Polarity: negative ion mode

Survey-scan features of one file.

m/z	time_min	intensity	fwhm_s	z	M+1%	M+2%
620.644	0.49	8.5e0	10	-	-	-
102.933	0.51	1.8e1	10	-	-	-
142.892	0.51	1.6e1	9	-	-	-
256.825	0.51	1.6e1	12	-	-	-
361.710	0.53	3.2e1	4	-	-	-
594.563	0.53	2.1e1	5	-	-	-
429.779	0.53	1.6e1	11	-	-	-
406.697	0.53	1.5e1	11	-	-	-
261.818	0.53	1.4e1	12	-	-	-
449.670	0.54	2.5e1	8	-	-	-
393.811	0.54	2.4e1	8	-	-	-
685.499	0.54	1.8e1	11	-	-	-
214.822	0.54	1.5e1	16	-	-	-
190.881	0.56	2.1e1	6	-	-	-
494.713	0.56	1.8e1	6	-	-	-
448.668	0.58	2.5e1	16	-	-	-
509.605	0.58	2.1e1	8	-	-	-
142.889	0.58	1.8e1	7	-	-	-
595.544	0.58	1.7e1	6	-	-	-
340.842	0.58	1.6e1	7	-	-	-
563.669	0.60	1.1e1	7	-	-	-
438.672	0.61	2.0e1	7	-	-	-
217.820	0.61	1.9e1	6	-	-	-
689.496	0.61	8.1e0	7	-	-	-
358.714	0.63	2.5e1	7	-	-	-
447.671	0.63	2.3e1	17	-	-	-
496.721	0.63	1.6e1	10	-	-	-
258.823	0.63	1.3e1	5	-	-	-
246.849	0.65	2.2e1	5	-	-	-
190.884	0.73	3.6e1	7	-	-	-
344.924	0.99	3.5e1	11	-	-	-
356.861	1.02	3.9e1	10	-	-	-
448.820	1.02	3.6e1	10	-	-	-
444.821	1.02	3.3e1	10	-	-	-
259.887	1.02	3.2e1	10	-	-	-
1067.013	1.04	3.8e1	6	-	-	-
144.892	1.04	3.0e1	29	-	-	-
140.896	1.04	2.7e1	10	-	-	-
438.760	1.05	4.1e1	9	-	-	-
750.847	1.05	3.8e1	8	-	-	-
145.893	1.05	2.6e1	19	-	-	-
243.849	1.05	2.2e1	11	-	-	-
452.817	1.07	3.4e1	8	-	-	-
316.866	1.07	3.4e1	9	-	-	-
246.852	1.07	3.1e1	21	-	-	-
414.773	1.07	2.7e1	8	-	-	-
240.857	1.09	4.2e1	13	-	-	-
491.820	1.09	3.7e1	11	-	-	-
264.923	1.09	2.6e1	7	-	-	-
242.853	1.11	2.7e1	12	-	-	-
437.720	1.12	3.0e1	8	-	-	-
254.889	1.14	3.1e1	5	-	-	-
375.858	1.14	3.0e1	7	-	-	-
137.003	1.14	2.2e1	11	-	-	-
166.887	1.17	1.7e1	20	-	-	-
240.853	1.26	3.6e1	11	-	-	-
238.864	1.26	2.7e1	12	-	-	-
362.711	1.26	2.1e1	9	-	-	-
216.901	1.28	2.7e1	10	-	-	-
148.895	1.28	1.5e1	4	-	-	-
301.778	1.29	3.3e1	17	-	-	-
190.885	1.29	2.2e1	7	-	-	-
310.771	1.31	3.1e1	10	-	-	-
300.777	1.31	2.7e1	6	-	-	-
461.780	1.31	2.5e1	9	-	-	-
310.777	1.33	3.3e1	9	-	-	-
112.986	1.33	1.7e1	6	-	-	-
685.950	1.34	3.0e1	5	-	-	-
298.779	1.36	2.6e1	10	-	-	-
142.892	1.36	1.7e1	5	-	-	-
242.854	1.38	3.6e1	17	-	-	-
406.936	1.39	3.3e1	6	-	-	-
140.896	1.39	1.8e1	6	-	-	-
191.014	1.43	3.8e1	10	-	-	-
636.845	1.46	2.9e1	7	-	-	-
452.033	1.48	3.7e1	7	-	-	-
137.005	1.55	2.9e1	30	-	-	-
765.207	1.56	2.5e1	7	-	-	-
451.670	1.56	2.0e1	6	-	-	-
393.820	1.58	1.7e1	8	-	-	-
497.853	1.62	3.8e1	5	-	-	-
312.801	1.62	3.8e1	5	-	-	-
303.776	1.62	3.7e1	9	-	-	-
390.820	1.62	2.9e1	12	-	-	-
247.934	1.62	2.5e1	9	-	-	-
239.872	1.62	2.2e1	6	-	-	-
406.931	1.63	3.8e1	4	-	-	-
313.808	1.63	3.0e1	7	-	-	-
325.929	1.63	2.9e1	6	-	-	-
156.953	1.63	2.9e1	4	-	-	-
404.777	1.63	2.8e1	7	-	-	-
238.863	1.63	2.7e1	9	-	-	-
317.808	1.63	2.4e1	5	-	-	-
314.810	1.65	3.7e1	6	-	-	-
606.720	1.65	2.5e1	5	-	-	-
143.894	1.65	2.5e1	16	-	-	-
482.703	1.65	1.6e1	9	-	-	-
541.676	1.65	1.4e1	6	-	-	-
476.697	1.67	2.5e1	7	-	-	-
477.703	1.67	2.1e1	9	-	-	-
